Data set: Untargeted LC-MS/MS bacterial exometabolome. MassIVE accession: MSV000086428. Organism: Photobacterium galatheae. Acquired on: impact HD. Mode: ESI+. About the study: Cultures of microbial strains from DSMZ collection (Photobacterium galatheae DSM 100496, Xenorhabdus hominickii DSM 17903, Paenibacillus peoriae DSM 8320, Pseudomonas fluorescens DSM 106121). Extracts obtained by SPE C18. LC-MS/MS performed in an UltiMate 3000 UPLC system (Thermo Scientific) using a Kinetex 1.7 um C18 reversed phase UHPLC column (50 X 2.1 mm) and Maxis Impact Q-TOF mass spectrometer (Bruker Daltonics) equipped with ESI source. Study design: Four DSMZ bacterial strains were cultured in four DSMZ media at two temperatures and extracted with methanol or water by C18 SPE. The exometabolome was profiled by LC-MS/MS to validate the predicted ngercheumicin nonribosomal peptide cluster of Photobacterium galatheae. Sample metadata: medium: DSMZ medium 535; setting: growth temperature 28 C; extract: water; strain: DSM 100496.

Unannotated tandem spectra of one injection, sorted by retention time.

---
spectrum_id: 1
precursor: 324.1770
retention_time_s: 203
m_z: [107.0173,120.0155,151.0868,161.0743,163.0848,166.0285,207.0873,278.1674,279.1720,324.1795]
rel_int: [22,25,36,35,58,38,25,100,20,88]

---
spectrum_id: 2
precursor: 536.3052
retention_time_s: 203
m_z: [70.0127,110.0291,116.0295,136.0396,213.0985,214.0618,229.1301,230.1370,326.1932,327.1949]
rel_int: [14,19,12,14,17,21,89,26,100,20]

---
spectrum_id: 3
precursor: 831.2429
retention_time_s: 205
m_z: [116.0293,120.0419,176.0336,185.0991,195.0922,211.1145,229.1326,382.1130,646.2280,831.2429]
rel_int: [1,1,1,1,1,2,1,1,1,100]

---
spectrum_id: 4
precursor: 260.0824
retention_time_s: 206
m_z: [98.9304,116.9454,134.9583,152.9763,173.0400,201.0376,214.0731,215.0928,227.0416,242.0694]
rel_int: [100,50,41,9,22,10,14,9,8,13]

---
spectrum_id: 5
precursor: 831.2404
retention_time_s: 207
m_z: [86.0509,102.0132,110.0286,120.0431,129.0621,229.1286,253.0694,461.2316,829.0463,831.2440]
rel_int: [4,4,3,3,4,4,3,4,4,100]

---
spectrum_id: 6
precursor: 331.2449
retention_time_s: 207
m_z: [84.0333,104.9901,142.0494,149.0248,150.0285,217.0722]
rel_int: [3,27,3,100,12,2]

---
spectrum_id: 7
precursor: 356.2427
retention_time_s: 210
m_z: [98.0515,154.1248,155.1288,163.0435,197.1373,207.0865,211.1542,243.1477,292.9683,294.0681]
rel_int: [15,100,11,10,31,10,22,64,16,11]

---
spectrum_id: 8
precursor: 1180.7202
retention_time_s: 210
m_z: [479.2968,591.3779,834.5208,835.5035,905.5457,906.5577,907.5433,1052.6222,1053.6547,1180.7214]
rel_int: [9,13,18,8,22,8,7,13,9,100]

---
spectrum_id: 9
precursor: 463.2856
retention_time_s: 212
m_z: [86.0485,120.0404,121.0441,132.0645,157.0997,185.0991,203.1120,233.1415,234.1452,261.1397]
rel_int: [21,100,9,15,8,6,16,56,9,19]

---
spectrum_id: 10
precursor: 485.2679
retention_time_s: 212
m_z: [83.9931,110.0268,223.0845,283.1212,301.1321,326.1671,372.1776,373.1759,374.1856,485.2671]
rel_int: [4,4,5,4,12,5,100,17,5,74]

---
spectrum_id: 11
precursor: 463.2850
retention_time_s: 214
m_z: [86.0485,120.0405,121.0434,132.0634,157.1000,185.1012,203.1119,233.1418,234.1439,261.1398]
rel_int: [24,100,8,11,6,6,16,52,9,12]

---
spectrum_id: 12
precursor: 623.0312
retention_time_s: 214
m_z: [331.9409,393.9603,413.9645,415.9644,455.9796,475.9870,477.9837,540.0031,558.0148,623.0317]
rel_int: [7,12,9,11,13,18,29,79,28,100]

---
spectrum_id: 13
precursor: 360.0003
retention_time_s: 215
m_z: [84.0309,98.9274,104.9894,163.0425,164.0477,183.0831,203.1007,226.0821,274.9576,292.9676]
rel_int: [5,6,33,100,10,5,4,5,6,12]

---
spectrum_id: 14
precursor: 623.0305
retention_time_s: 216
m_z: [393.9607,413.9699,415.9633,455.9804,475.9867,477.9838,540.0037,541.0041,558.0133,623.0326]
rel_int: [17,12,14,16,19,38,90,8,28,100]

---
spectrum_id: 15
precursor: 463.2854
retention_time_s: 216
m_z: [86.0492,110.0295,120.0407,121.0427,132.0640,157.0994,203.1126,233.1417,234.1427,261.1392]
rel_int: [25,12,100,11,14,7,16,63,5,16]

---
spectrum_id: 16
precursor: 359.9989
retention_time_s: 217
m_z: [104.9902,110.0280,116.0291,129.0626,163.0427,164.0453,205.1340,292.9698,293.9759,327.1214]
rel_int: [36,10,8,9,100,11,6,18,6,8]

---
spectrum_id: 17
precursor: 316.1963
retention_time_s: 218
m_z: [104.9909,110.0290,116.0292,140.0357,144.0296,149.0248,150.0288,158.0486,204.0600,300.0954]
rel_int: [13,4,15,4,100,36,4,13,9,5]

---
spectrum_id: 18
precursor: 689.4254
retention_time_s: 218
m_z: [120.0402,157.0632,185.0630,245.1059,332.1471,333.1503,417.2404,445.2367,558.3283,689.4258]
rel_int: [48,30,61,24,100,24,26,43,22,17]

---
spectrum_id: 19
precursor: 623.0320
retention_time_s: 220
m_z: [393.9594,413.9682,415.9636,455.9839,475.9871,477.9841,540.0030,541.0052,558.0136,623.0312]
rel_int: [16,11,12,11,16,31,74,9,25,100]

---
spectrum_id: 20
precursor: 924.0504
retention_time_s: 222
m_z: [129.0628,284.1065,326.1597,355.1864,383.1738,457.2603,661.3480,695.4047,922.0138,924.0541]
rel_int: [4,4,4,4,6,5,4,11,100,10]

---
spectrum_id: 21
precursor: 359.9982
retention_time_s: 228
m_z: [104.9916,118.9295,163.0426,164.0451,169.0555,234.9436,250.9601,292.9656]
rel_int: [28,5,100,14,6,6,5,28]

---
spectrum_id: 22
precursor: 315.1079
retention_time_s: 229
m_z: [98.9316,104.9906,110.0276,116.9442,149.0247,150.0291,231.0624,255.0898,274.9550,292.9601]
rel_int: [7,41,9,10,100,11,7,7,11,7]

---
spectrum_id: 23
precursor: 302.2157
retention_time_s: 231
m_z: [84.0327,85.0361,102.0469,121.0616,126.0535,130.0490,144.0661,145.0711,190.0803,256.2040]
rel_int: [32,5,11,5,23,29,100,11,14,8]

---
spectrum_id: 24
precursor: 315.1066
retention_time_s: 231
m_z: [104.9903,105.9938,110.0294,134.9620,149.0244,150.0273,151.0774,194.9708,248.0665,250.9520]
rel_int: [49,5,5,5,100,11,6,5,5,5]

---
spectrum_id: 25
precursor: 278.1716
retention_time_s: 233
m_z: [91.0075,105.0264,117.0290,155.0520,179.0551,191.0570,205.0741,218.0835,233.1093,278.1714]
rel_int: [37,48,63,37,36,96,52,68,100,54]

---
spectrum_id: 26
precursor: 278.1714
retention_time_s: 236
m_z: [91.0077,105.0265,117.0289,155.0519,179.0550,191.0571,204.0655,205.0739,218.0838,233.1091]
rel_int: [51,56,67,41,35,100,36,59,75,77]

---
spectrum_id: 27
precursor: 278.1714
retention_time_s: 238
m_z: [91.0079,105.0264,117.0292,155.0522,179.0546,191.0570,205.0739,218.0835,233.1093,278.1726]
rel_int: [46,50,53,31,31,100,46,70,73,32]

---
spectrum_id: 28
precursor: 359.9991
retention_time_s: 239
m_z: [104.9908,105.9936,163.0424,164.0482,263.1419,292.9707]
rel_int: [43,11,100,11,5,11]

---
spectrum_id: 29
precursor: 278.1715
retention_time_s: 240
m_z: [91.0080,105.0265,117.0289,155.0523,179.0547,191.0570,205.0745,218.0839,233.1094,278.1731]
rel_int: [44,71,64,45,38,100,48,69,69,34]

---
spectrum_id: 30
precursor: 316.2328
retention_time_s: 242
m_z: [87.9927,98.0514,98.9317,104.9892,116.9450,144.0646,149.0252,150.0284,158.0840,270.2214]
rel_int: [19,25,13,38,15,9,100,10,96,9]

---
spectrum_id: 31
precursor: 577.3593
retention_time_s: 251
m_z: [86.0487,120.0404,157.0998,185.0993,203.1120,234.1253,235.1286,262.1236,263.1267,375.2169]
rel_int: [13,66,10,19,15,99,18,100,16,17]

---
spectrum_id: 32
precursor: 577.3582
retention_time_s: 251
m_z: [86.0486,120.0406,157.0999,185.0995,203.1115,234.1254,235.1288,262.1236,263.1272,375.2178]
rel_int: [17,95,13,16,18,100,21,92,15,16]

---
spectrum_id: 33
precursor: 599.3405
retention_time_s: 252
m_z: [175.0030,263.1272,284.1072,414.1938,415.2119,416.2122,440.2554,486.2528,487.2604,599.3428]
rel_int: [3,4,3,3,13,4,3,58,11,100]

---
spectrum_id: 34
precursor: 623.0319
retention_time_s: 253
m_z: [393.9598,413.9668,415.9633,455.9810,475.9897,477.9833,540.0027,541.0052,558.0140,623.0320]
rel_int: [19,12,13,17,22,34,87,13,29,100]

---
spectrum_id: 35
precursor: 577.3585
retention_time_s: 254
m_z: [86.0487,120.0405,157.1000,185.1014,203.1117,234.1252,235.1275,262.1237,263.1276,375.2184]
rel_int: [13,64,17,8,16,100,14,94,10,19]

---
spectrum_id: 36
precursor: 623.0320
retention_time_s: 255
m_z: [393.9586,413.9675,415.9649,455.9807,475.9879,477.9827,540.0042,541.0047,558.0142,623.0328]
rel_int: [14,8,12,11,19,30,75,9,25,100]

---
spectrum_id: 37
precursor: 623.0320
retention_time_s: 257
m_z: [331.9414,393.9586,413.9680,415.9636,455.9790,475.9848,477.9832,540.0020,558.0147,623.0314]
rel_int: [8,16,10,9,17,19,32,85,35,100]

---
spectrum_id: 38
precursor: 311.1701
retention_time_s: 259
m_z: [111.0019,125.0229,153.0198,154.0245,181.0194,181.0939,191.0773,209.0910,210.0941,237.0898]
rel_int: [9,3,25,3,7,5,12,100,7,16]

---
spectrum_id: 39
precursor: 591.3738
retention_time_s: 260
m_z: [120.0413,121.0431,157.0981,185.1002,203.1161,248.1430,249.1452,276.1397,277.1434,389.2330]
rel_int: [70,9,18,16,10,100,15,84,13,21]

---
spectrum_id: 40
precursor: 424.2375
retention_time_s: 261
m_z: [95.0388,99.0344,104.9489,135.0806,154.9773,176.0335,191.1508,252.2172,283.2087,284.2148]
rel_int: [9,7,15,14,11,8,10,8,100,22]

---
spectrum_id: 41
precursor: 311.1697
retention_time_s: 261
m_z: [111.0020,121.0603,125.0197,149.0238,153.0211,181.0896,191.0794,209.0912,210.0933,237.0895]
rel_int: [13,8,8,19,32,7,24,100,24,19]

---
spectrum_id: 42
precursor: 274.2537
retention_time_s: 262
m_z: [70.0127,88.0286,106.0440,121.0638,195.1164,230.2240,256.2427,274.2550]
rel_int: [2,9,9,3,2,4,12,100]

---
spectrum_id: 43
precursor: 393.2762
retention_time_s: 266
m_z: [209.1019,275.1570,292.1848,293.1693,302.1700,303.1742,376.2487,377.2519,378.2547]
rel_int: [6,3,12,8,13,3,100,23,3]

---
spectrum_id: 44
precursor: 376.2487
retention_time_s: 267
m_z: [208.1190,209.1015,210.1020,218.1034,275.1573,292.1845,293.1694,302.1698,303.1725,376.2487]
rel_int: [8,19,3,8,10,31,15,29,5,100]

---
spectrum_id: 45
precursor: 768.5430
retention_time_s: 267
m_z: [376.2490,377.2519,393.2754,394.2608,398.2320,399.2341]
rel_int: [100,23,4,10,41,4]

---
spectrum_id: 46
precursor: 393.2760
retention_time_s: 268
m_z: [209.1023,275.1541,292.1848,293.1693,302.1693,303.1724,376.2486,377.2509,378.2538]
rel_int: [6,3,12,9,11,2,100,21,3]

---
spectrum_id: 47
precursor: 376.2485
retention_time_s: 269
m_z: [125.0315,208.1182,209.1010,218.1017,275.1550,292.1831,293.1698,302.1699,303.1739,376.2480]
rel_int: [4,5,17,11,7,21,15,31,9,100]

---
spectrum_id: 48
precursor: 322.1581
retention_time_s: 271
m_z: [86.0481,175.0434,216.0872,220.0370,224.0744,238.0513,245.0375,263.0490,272.1072,322.1572]
rel_int: [48,35,31,33,44,39,38,100,34,96]

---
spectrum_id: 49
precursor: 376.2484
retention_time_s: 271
m_z: [102.0091,209.0996,209.1251,218.1030,275.1540,292.1870,293.1682,302.1689,303.1679,376.2458]
rel_int: [6,17,5,11,13,42,20,28,7,100]

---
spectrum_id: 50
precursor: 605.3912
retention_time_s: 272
m_z: [86.0488,120.0406,157.1004,185.0992,203.1120,262.1601,263.1628,290.1575,291.1607,403.2495]
rel_int: [16,86,12,14,16,100,19,96,19,19]

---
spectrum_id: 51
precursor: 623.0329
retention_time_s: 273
m_z: [120.0405,262.1598,290.1571,403.2501,475.9859,477.9830,514.2853,540.0027,558.0142,623.0323]
rel_int: [30,52,74,25,15,36,43,100,27,100]

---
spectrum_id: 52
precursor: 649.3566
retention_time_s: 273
m_z: [176.0334,261.1243,337.0945,338.0955,437.1956,468.2762,549.2622,550.2673,631.3367,649.3556]
rel_int: [8,9,27,5,7,4,28,5,4,100]

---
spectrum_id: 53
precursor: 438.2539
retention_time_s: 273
m_z: [93.0249,107.0438,216.0351,261.1178,266.2316,297.2269,298.2285,381.8188,390.3396]
rel_int: [13,22,17,16,25,100,14,14,25]

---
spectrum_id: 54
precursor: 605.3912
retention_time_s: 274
m_z: [86.0487,120.0402,157.1001,185.0993,203.1120,262.1598,263.1638,290.1581,291.1611,403.2501]
rel_int: [16,82,14,18,18,100,22,94,22,21]

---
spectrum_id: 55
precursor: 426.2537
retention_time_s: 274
m_z: [95.0421,98.9381,109.0573,154.9757,211.1805,254.2260,255.2303,261.1215,285.2243,286.2272]
rel_int: [3,5,2,5,7,16,4,3,100,20]

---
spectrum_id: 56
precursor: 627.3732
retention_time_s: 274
m_z: [397.2371,414.1887,443.2436,444.2473,468.2780,514.2850,515.2875,527.2780,624.0349,627.3731]
rel_int: [2,2,6,2,3,46,13,4,5,100]

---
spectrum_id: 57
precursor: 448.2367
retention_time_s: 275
m_z: [120.9281,145.9637,163.9750,194.9769,285.2249,286.2289,325.2228,387.1802,405.1918,406.1978]
rel_int: [10,9,5,6,48,8,5,14,100,18]

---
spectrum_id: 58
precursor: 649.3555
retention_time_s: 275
m_z: [176.0367,247.0827,337.0909,338.0925,368.1782,468.2706,549.2599,550.2811,551.2654,649.3577]
rel_int: [7,7,50,8,8,4,32,7,5,100]

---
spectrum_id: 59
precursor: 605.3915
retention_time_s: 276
m_z: [86.0486,120.0404,157.1002,185.0988,203.1118,262.1596,263.1638,290.1581,291.1620,403.2505]
rel_int: [16,88,17,17,20,100,19,94,24,19]

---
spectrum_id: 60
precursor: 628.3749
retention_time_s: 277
m_z: [398.9557,414.1861,443.2444,496.2267,496.2792,514.2888,515.2877,516.2943,528.2964,628.3781]
rel_int: [14,17,14,17,14,100,71,15,15,87]

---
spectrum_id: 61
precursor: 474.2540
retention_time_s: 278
m_z: [120.9262,135.0777,163.9759,194.9758,307.0898,311.2432,312.2462,431.2104,432.2108,474.2529]
rel_int: [44,8,23,9,6,100,27,37,7,8]

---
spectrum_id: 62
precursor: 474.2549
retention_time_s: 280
m_z: [120.9256,163.9758,194.9751,311.2425,312.2472,351.2372,413.1977,431.2095,432.2127,474.2550]
rel_int: [17,8,11,56,15,5,9,100,19,8]

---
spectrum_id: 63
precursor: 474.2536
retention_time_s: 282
m_z: [120.9257,163.9754,194.9746,311.2423,312.2447,351.2361,413.1972,431.2091,432.2123,474.2532]
rel_int: [11,4,12,45,9,6,12,100,23,6]

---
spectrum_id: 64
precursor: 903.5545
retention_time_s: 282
m_z: [280.2445,311.2422,312.2453,313.2470,391.2135,434.2599,435.2625,452.2702,453.2730,496.2352]
rel_int: [4,100,23,4,9,14,5,71,18,4]

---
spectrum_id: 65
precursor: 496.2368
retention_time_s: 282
m_z: [124.8988,167.9483,172.9927,185.9618,308.0952,311.2429,435.1810,436.1872,453.1951,496.2349]
rel_int: [15,30,4,11,4,16,100,21,16,67]

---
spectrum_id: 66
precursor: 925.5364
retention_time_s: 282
m_z: [311.2451,413.2002,431.2084,432.2133,474.2526,475.2578,476.2575,496.2392,922.0179,923.0098]
rel_int: [5,6,41,8,100,25,5,7,12,4]

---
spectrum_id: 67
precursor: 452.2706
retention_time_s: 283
m_z: [95.0407,121.0601,135.0802,154.9768,237.1991,280.2447,281.2493,311.2429,312.2457,313.2498]
rel_int: [2,3,5,4,4,15,4,100,23,3]

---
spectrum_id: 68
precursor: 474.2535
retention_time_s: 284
m_z: [120.9265,194.9748,311.2419,312.2464,351.2375,413.1977,431.2088,432.2134,433.2175,474.2539]
rel_int: [8,13,37,8,5,13,100,24,3,7]

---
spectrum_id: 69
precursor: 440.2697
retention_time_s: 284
m_z: [71.0318,81.0221,154.9762,195.0679,268.2424,276.1503,299.2415,300.2463]
rel_int: [6,5,6,5,12,5,100,18]

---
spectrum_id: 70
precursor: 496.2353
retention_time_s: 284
m_z: [124.8983,142.9129,167.9470,185.9609,311.2419,435.1801,436.1844,453.1891,454.2011,496.2367]
rel_int: [13,3,32,11,11,100,25,6,3,49]

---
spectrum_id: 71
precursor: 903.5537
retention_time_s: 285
m_z: [216.0386,280.2439,311.2426,312.2452,391.2129,434.2593,435.2625,452.2709,453.2742,454.2776]
rel_int: [4,7,100,19,7,26,6,97,22,3]

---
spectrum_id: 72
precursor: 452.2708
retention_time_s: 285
m_z: [83.0374,121.0612,135.0792,154.9773,237.1981,280.2447,281.2482,311.2421,312.2465,313.2473]
rel_int: [3,4,4,3,3,20,5,100,22,3]

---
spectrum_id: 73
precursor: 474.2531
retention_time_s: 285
m_z: [120.9267,163.9750,194.9750,311.2418,312.2450,351.2377,413.1967,431.2089,432.2117,474.2522]
rel_int: [8,3,15,41,11,5,13,100,17,7]

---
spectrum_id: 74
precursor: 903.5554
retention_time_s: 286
m_z: [216.0376,280.2457,311.2420,312.2441,391.2148,434.2603,435.2679,452.2708,453.2757,496.2363]
rel_int: [6,6,100,22,8,22,7,81,25,9]

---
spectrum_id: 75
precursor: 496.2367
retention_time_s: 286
m_z: [124.8977,154.9781,167.9481,185.9605,283.1957,311.2415,435.1806,436.1852,453.1938,496.2365]
rel_int: [18,6,36,14,5,31,100,26,15,64]

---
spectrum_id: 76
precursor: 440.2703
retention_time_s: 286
m_z: [109.0610,154.9767,225.1967,268.2477,275.1400,276.1410,299.2418,300.2464,323.1454,437.1832]
rel_int: [5,5,5,17,5,3,100,23,3,4]

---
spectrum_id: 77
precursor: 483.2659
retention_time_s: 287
m_z: [83.0370,98.9378,121.0594,154.9760,172.9900,219.1847,311.2426,312.2474,313.2467,423.1792]
rel_int: [5,7,6,7,12,4,100,20,4,5]

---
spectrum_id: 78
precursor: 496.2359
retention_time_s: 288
m_z: [124.8989,167.9479,185.9640,307.1084,311.2418,364.1635,435.1792,436.1829,453.1855,496.2361]
rel_int: [7,17,9,8,60,7,100,23,8,40]

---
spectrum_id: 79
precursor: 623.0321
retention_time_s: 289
m_z: [331.9409,393.9597,413.9675,415.9651,455.9826,475.9883,477.9825,540.0026,558.0139,623.0320]
rel_int: [10,15,10,12,13,15,35,81,27,100]

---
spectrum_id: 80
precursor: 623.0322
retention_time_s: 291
m_z: [351.9448,393.9600,415.9601,455.9805,475.9877,477.9844,540.0020,541.0071,558.0143,623.0319]
rel_int: [11,16,12,15,23,29,96,11,30,100]

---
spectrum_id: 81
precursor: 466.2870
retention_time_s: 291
m_z: [97.0568,98.9398,135.0792,154.9777,216.0408,251.2185,294.2615,325.2589,326.2629,327.2640]
rel_int: [4,3,3,4,3,4,14,100,19,3]

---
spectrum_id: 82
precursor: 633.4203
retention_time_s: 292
m_z: [86.0477,120.0403,157.1006,203.1123,290.1948,291.1936,318.1925,319.1976,339.2759,431.2823]
rel_int: [14,100,13,21,98,16,92,13,31,20]

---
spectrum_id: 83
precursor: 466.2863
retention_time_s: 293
m_z: [98.9405,109.0587,121.0617,154.9774,172.9881,251.2171,294.2621,295.2652,325.2597,326.2614]
rel_int: [3,4,3,2,3,5,19,3,100,20]

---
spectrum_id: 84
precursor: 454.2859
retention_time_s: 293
m_z: [85.0538,95.0400,109.0591,123.0769,239.2146,257.2266,282.2594,311.2422,313.2578,314.2619]
rel_int: [4,5,5,3,4,8,6,11,100,20]

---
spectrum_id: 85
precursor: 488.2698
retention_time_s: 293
m_z: [120.9266,194.9732,311.2455,325.2592,326.2635,365.2511,427.2167,445.2259,446.2247,488.2696]
rel_int: [12,11,24,41,8,9,12,100,20,8]

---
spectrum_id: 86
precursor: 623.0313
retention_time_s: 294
m_z: [331.9420,393.9614,413.9672,415.9630,455.9819,475.9874,477.9853,540.0023,558.0148,623.0312]
rel_int: [7,16,14,9,16,18,30,81,29,100]

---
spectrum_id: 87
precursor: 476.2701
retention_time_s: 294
m_z: [120.9261,163.9753,194.9759,307.0896,313.2594,314.2645,363.1602,431.2104,433.2265,434.2360]
rel_int: [29,11,15,8,100,24,18,18,76,15]

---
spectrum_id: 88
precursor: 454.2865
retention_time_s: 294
m_z: [95.0408,97.0555,154.9772,239.2110,257.2293,282.2619,283.2639,311.2442,313.2576,314.2611]
rel_int: [5,3,3,3,5,10,3,8,100,20]

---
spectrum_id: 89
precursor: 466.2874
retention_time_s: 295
m_z: [83.0374,109.0567,121.0609,172.9879,233.1990,294.2624,295.2686,325.2600,326.2626,327.2668]
rel_int: [4,4,5,7,4,20,6,100,31,8]

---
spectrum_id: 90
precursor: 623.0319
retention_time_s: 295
m_z: [331.9394,393.9608,413.9673,455.9807,475.9881,477.9827,540.0029,541.0070,558.0152,623.0330]
rel_int: [11,17,11,16,16,36,93,13,29,100]

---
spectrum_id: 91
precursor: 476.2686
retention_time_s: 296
m_z: [120.9263,194.9738,251.0301,313.2584,314.2618,415.2083,431.2065,433.2240,434.2320,476.2693]
rel_int: [18,16,7,63,10,8,11,100,20,8]

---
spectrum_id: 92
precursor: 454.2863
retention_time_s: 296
m_z: [95.0397,109.0587,154.9768,216.0376,239.2157,282.2612,283.2669,313.2582,314.2612,315.2624]
rel_int: [2,2,5,3,3,14,4,100,20,3]

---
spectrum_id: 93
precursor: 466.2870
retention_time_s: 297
m_z: [81.0207,98.9389,109.0601,121.0606,154.9750,251.2170,294.2615,295.2680,325.2584,326.2617]
rel_int: [3,3,5,4,5,5,19,3,100,27]

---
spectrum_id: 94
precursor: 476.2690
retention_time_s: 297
m_z: [120.9263,194.9756,313.2578,314.2616,353.2552,415.2118,433.2250,434.2294,435.2300,476.2680]
rel_int: [8,14,36,11,5,13,100,24,3,7]

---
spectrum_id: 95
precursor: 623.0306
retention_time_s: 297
m_z: [393.9612,413.9647,415.9629,455.9789,475.9839,477.9829,540.0038,541.0066,558.0124,623.0309]
rel_int: [18,10,9,13,16,32,83,9,30,100]

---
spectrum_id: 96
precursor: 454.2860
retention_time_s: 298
m_z: [85.0529,95.0391,98.9388,154.9748,239.2124,282.2610,283.2635,313.2581,314.2619,315.2675]
rel_int: [2,3,3,3,3,18,4,100,20,3]

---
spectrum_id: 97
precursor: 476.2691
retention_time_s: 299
m_z: [120.9258,194.9752,308.2798,313.2585,314.2625,339.2755,415.2117,433.2253,434.2277,476.2675]
rel_int: [9,14,7,40,10,77,11,100,24,8]

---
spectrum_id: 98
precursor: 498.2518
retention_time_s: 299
m_z: [120.9259,124.8983,163.9756,167.9489,325.2598,339.2748,437.1976,438.2005,459.2405,498.2527]
rel_int: [36,22,27,35,29,82,100,18,33,51]

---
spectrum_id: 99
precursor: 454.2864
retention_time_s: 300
m_z: [95.0392,109.0590,154.9764,239.2169,257.2279,282.2620,283.2646,313.2587,314.2625,315.2651]
rel_int: [3,3,4,5,4,19,3,100,13,2]

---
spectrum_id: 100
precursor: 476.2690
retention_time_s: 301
m_z: [120.9257,135.0773,194.9744,313.2612,314.2656,339.2773,353.2552,415.2157,433.2231,434.2318]
rel_int: [11,9,22,34,12,90,9,9,100,23]
